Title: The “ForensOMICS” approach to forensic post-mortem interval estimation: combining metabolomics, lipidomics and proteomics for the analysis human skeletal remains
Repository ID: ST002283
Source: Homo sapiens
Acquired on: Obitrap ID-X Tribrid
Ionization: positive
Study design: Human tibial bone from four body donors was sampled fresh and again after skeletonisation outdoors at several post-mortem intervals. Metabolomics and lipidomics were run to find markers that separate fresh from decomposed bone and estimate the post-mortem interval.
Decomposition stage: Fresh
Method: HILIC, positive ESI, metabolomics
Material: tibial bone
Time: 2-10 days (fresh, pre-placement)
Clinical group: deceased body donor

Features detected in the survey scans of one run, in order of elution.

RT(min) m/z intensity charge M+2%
0.12 519.7095 4.6e4 - -
0.21 814.5733 1.8e5 - -
0.21 173.4622 1.1e5 - -
0.21 923.6346 7.4e4 - -
0.21 776.4836 5.6e4 - -
0.21 864.0347 4.9e4 - -
0.26 640.4014 5.3e4 - -
0.37 173.4616 1.9e5 - -
0.37 651.4540 8.4e4 - -
0.44 173.4594 2.1e5 - -
0.44 596.7105 9.0e4 - -
0.51 173.4594 2.1e5 - -
0.52 471.7944 3.4e5 - -
0.52 492.8150 1.6e5 - -
0.52 453.7838 1.4e5 - -
0.52 512.8205 1.1e5 1 -
0.52 521.7707 6.9e4 - -
0.56 778.5449 1.1e5 - -
0.56 554.3918 8.1e4 - -
0.56 710.4463 6.1e4 - -
0.56 924.6387 5.3e4 - -
0.56 580.9294 5.2e4 - -
0.56 888.1086 5.2e4 - -
0.63 464.2981 1.0e5 - -
0.63 594.9445 9.5e4 - -
0.63 217.1042 7.8e4 - -
0.63 494.3178 6.7e4 - -
0.63 924.1372 5.9e4 - -
0.63 528.9056 5.2e4 - -
0.63 798.4986 5.0e4 - -
0.63 479.6424 4.9e4 - -
0.63 837.0875 4.8e4 - -
0.66 173.4608 2.0e5 - -
0.66 843.5806 1.2e5 - -
0.66 598.0837 1.0e5 - -
0.66 583.4081 9.4e4 - -
0.66 820.0093 8.2e4 - -
0.66 608.0964 5.6e4 - -
0.66 885.5459 4.7e4 - -
0.73 687.9318 1.9e5 - -
0.73 173.4596 1.8e5 - -
0.73 596.3758 1.7e5 - -
0.73 567.3598 1.4e5 - -
0.73 819.5082 1.2e5 - -
0.73 797.4948 1.1e5 - -
0.73 964.7106 9.5e4 - -
0.73 901.6223 9.2e4 - -
0.73 668.9817 8.7e4 - -
0.73 640.7361 8.6e4 - -
0.73 543.3385 8.2e4 2 -
0.73 757.0334 6.8e4 - -
0.73 713.0074 6.1e4 - -
0.73 727.5253 5.6e4 - -
0.73 525.0411 5.3e4 - -
0.73 776.4837 5.2e4 - -
0.73 642.4440 4.8e4 - -
0.73 651.7874 4.7e4 - -
0.73 598.4180 4.7e4 - -
0.73 584.4714 4.7e4 - -
0.73 600.3805 4.6e4 - -
0.80 173.4617 2.0e5 - -
0.80 582.3693 7.6e4 - -
0.80 567.6937 7.3e4 - -
0.80 627.0997 6.3e4 - -
0.81 483.3752 1.9e5 - -
0.81 731.4562 1.6e5 - -
0.81 593.0863 1.1e5 - -
0.81 775.9835 8.2e4 - -
0.81 865.5934 6.3e4 1 -
0.81 130.1617 5.9e4 - -
0.81 511.8270 5.7e4 - -
0.81 863.5335 5.3e4 1 -
0.81 902.6266 5.2e4 - -
0.81 379.2483 5.0e4 - -
0.81 909.6205 4.9e4 - -
0.81 540.4453 4.9e4 - -
0.81 445.7889 4.7e4 - -
0.81 760.4605 4.6e4 - -
0.91 731.9578 1.3e5 - -
0.91 797.9965 8.0e4 - -
0.91 453.7835 4.9e4 - -
0.92 858.0976 1.5e5 - -
0.92 173.4587 1.3e5 - -
0.92 822.0691 1.1e5 - -
0.92 519.0407 8.5e4 - -
0.92 598.0835 7.6e4 - -
0.92 866.0952 5.6e4 - -
0.92 690.9943 5.6e4 - -
0.92 597.5109 5.0e4 - -
0.92 611.7202 4.6e4 - -
0.95 626.0609 6.8e4 - -
0.95 467.8014 5.0e4 - -
0.99 813.5702 3.1e5 - -
0.99 508.6584 1.5e5 - -
0.99 721.5045 1.5e5 - -
0.99 879.6088 1.4e5 - -
0.99 709.9445 1.2e5 - -
0.99 858.5990 1.0e5 - -
0.99 467.2999 9.3e4 - -
0.99 611.0512 9.2e4 - -
